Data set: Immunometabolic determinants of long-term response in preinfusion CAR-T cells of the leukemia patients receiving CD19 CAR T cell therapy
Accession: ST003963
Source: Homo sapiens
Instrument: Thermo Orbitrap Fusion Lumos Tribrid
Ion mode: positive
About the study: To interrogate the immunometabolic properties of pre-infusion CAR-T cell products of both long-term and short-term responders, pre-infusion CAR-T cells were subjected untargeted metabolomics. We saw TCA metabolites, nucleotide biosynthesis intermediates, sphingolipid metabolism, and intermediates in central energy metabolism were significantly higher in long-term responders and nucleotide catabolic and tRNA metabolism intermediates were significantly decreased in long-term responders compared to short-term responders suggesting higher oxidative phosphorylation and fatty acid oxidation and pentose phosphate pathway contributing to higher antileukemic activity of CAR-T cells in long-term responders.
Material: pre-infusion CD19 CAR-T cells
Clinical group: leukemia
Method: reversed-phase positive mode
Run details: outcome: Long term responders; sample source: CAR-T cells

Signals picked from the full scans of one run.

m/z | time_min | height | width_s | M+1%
709.6529 | 4.69 | 2.9e5 | 7 | -
709.5108 | 4.69 | 2.8e5 | 5 | -
709.3677 | 4.69 | 2.4e5 | 5 | -
827.5946 | 4.69 | 2.2e5 | 4 | -
621.1968 | 4.69 | 1.8e5 | 5 | -
620.9481 | 4.69 | 1.8e5 | 4 | -
173.0920 | 4.70 | 3.2e5 | 64 | -
344.2279 | 4.71 | 5.0e5 | 3 | 17
327.2014 | 4.71 | 2.7e5 | 3 | -
113.0709 | 4.73 | 5.5e5 | 3 | -
130.0862 | 4.73 | 1.8e5 | 63 | -
188.0929 | 4.73 | 2.6e5 | 3 | -
141.0910 | 4.74 | 2.0e5 | 26 | -
125.0363 | 4.76 | 4.6e5 | 16 | -
114.0913 | 4.76 | 3.5e5 | 10 | -
358.2072 | 4.76 | 2.0e5 | 3 | -
141.0658 | 4.77 | 5.1e5 | 61 | -
137.0708 | 4.77 | 1.8e5 | 7 | -
246.1701 | 4.78 | 2.6e5 | 4 | -
129.1022 | 4.79 | 4.0e5 | 3 | -
126.1025 | 4.80 | 1.8e5 | 9 | -
140.0818 | 4.81 | 9.7e5 | 22 | -
113.0709 | 4.81 | 6.1e5 | 6 | -
113.1072 | 4.81 | 4.7e5 | 5 | -
131.0814 | 4.81 | 4.4e5 | 26 | -
150.0914 | 4.81 | 4.3e5 | 18 | -
113.9636 | 4.82 | 7.1e5 | 5 | -
388.2542 | 4.83 | 7.8e5 | 3 | 17
174.1488 | 4.83 | 4.2e5 | 5 | -
125.0709 | 4.83 | 3.2e5 | 62 | -
343.0342 | 4.83 | 2.8e5 | 3 | -
371.2275 | 4.83 | 1.7e5 | 3 | 22
122.0965 | 4.84 | 1.6e6 | 4 | -
113.0709 | 4.84 | 5.0e5 | 2 | -
360.0609 | 4.84 | 2.4e5 | 3 | -
249.1428 | 4.86 | 4.4e5 | 3 | -
122.0964 | 4.87 | 1.5e6 | 8 | -
113.9636 | 4.87 | 7.9e5 | 6 | -
131.0815 | 4.88 | 4.1e5 | 17 | -
154.9902 | 4.88 | 2.6e5 | 75 | -
126.1025 | 4.88 | 2.6e5 | 27 | -
402.2334 | 4.89 | 2.2e5 | 3 | -
115.0865 | 4.89 | 4.5e5 | 9 | -
118.0862 | 4.90 | 9.9e5 | 3 | -
432.2803 | 4.94 | 8.0e5 | 3 | 15
814.4413 | 4.94 | 2.4e5 | 2 | 71
124.0757 | 4.94 | 2.3e5 | 9 | -
340.2596 | 4.95 | 1.8e5 | 3 | -
180.0657 | 4.96 | 2.3e5 | 4 | -
113.9636 | 4.97 | 6.8e5 | 2 | -
111.0916 | 4.97 | 2.3e5 | 38 | -
122.0965 | 4.98 | 1.4e6 | 8 | -
722.6895 | 4.98 | 2.7e5 | 3 | 90
145.0353 | 4.98 | 2.0e5 | 103 | -
113.0709 | 4.99 | 4.4e5 | 31 | -
125.0597 | 4.99 | 2.3e5 | 8 | -
446.2596 | 4.99 | 2.1e5 | 3 | -
113.9636 | 5.00 | 7.5e5 | 3 | -
113.1072 | 5.01 | 3.9e5 | 3 | -
143.0396 | 5.03 | 2.6e5 | 93 | -
118.0862 | 5.04 | 1.1e6 | 8 | -
476.3065 | 5.04 | 6.5e5 | 3 | 26
115.0865 | 5.04 | 3.9e5 | 2 | -
122.0964 | 5.08 | 1.4e6 | 3 | -
118.0862 | 5.08 | 1.1e6 | 3 | -
490.2859 | 5.08 | 1.8e5 | 3 | -
649.3597 | 5.09 | 2.0e5 | 3 | 68
122.0965 | 5.12 | 1.3e6 | 3 | -
520.3330 | 5.12 | 6.3e5 | 3 | 29
115.0865 | 5.12 | 4.2e5 | 58 | -
950.1619 | 5.14 | 2.7e5 | 3 | 118
504.2654 | 5.14 | 1.9e5 | 3 | -
736.3914 | 5.15 | 7.7e5 | 3 | 76
216.1958 | 5.17 | 3.3e5 | 4 | -
767.9296 | 5.17 | 2.2e5 | 3 | -
919.1600 | 5.17 | 2.0e5 | 3 | -
1263.4650 | 5.17 | 1.9e5 | 3 | -
767.8536 | 5.17 | 1.8e5 | 9 | -
918.9762 | 5.18 | 2.4e5 | 4 | -
1010.9739 | 5.18 | 2.1e5 | 4 | -
1263.0906 | 5.18 | 2.0e5 | 3 | 80
1010.8743 | 5.19 | 3.6e5 | 3 | -
1123.0802 | 5.19 | 3.2e5 | 2 | -
1010.7739 | 5.19 | 3.0e5 | 3 | -
202.2165 | 5.19 | 2.7e5 | 3 | -
1122.8567 | 5.19 | 2.4e5 | 2 | 107
1102.1572 | 5.19 | 2.3e5 | 3 | 123
1123.3037 | 5.19 | 2.3e5 | 3 | -
831.9251 | 5.19 | 2.2e5 | 3 | -
919.0677 | 5.19 | 1.9e5 | 3 | -
564.3594 | 5.20 | 4.7e5 | 3 | 29
1122.9693 | 5.20 | 3.3e5 | 3 | -
183.1017 | 5.20 | 2.9e5 | 8 | -
453.3439 | 5.20 | 2.7e5 | 3 | -
240.1807 | 5.21 | 7.4e5 | 3 | -
918.8862 | 5.21 | 2.7e5 | 3 | -
919.2499 | 5.21 | 2.1e5 | 4 | -
766.9322 | 5.21 | 6.1e5 | 2 | -
766.8547 | 5.21 | 5.7e5 | 4 | -
906.1913 | 5.21 | 2.9e5 | 3 | -
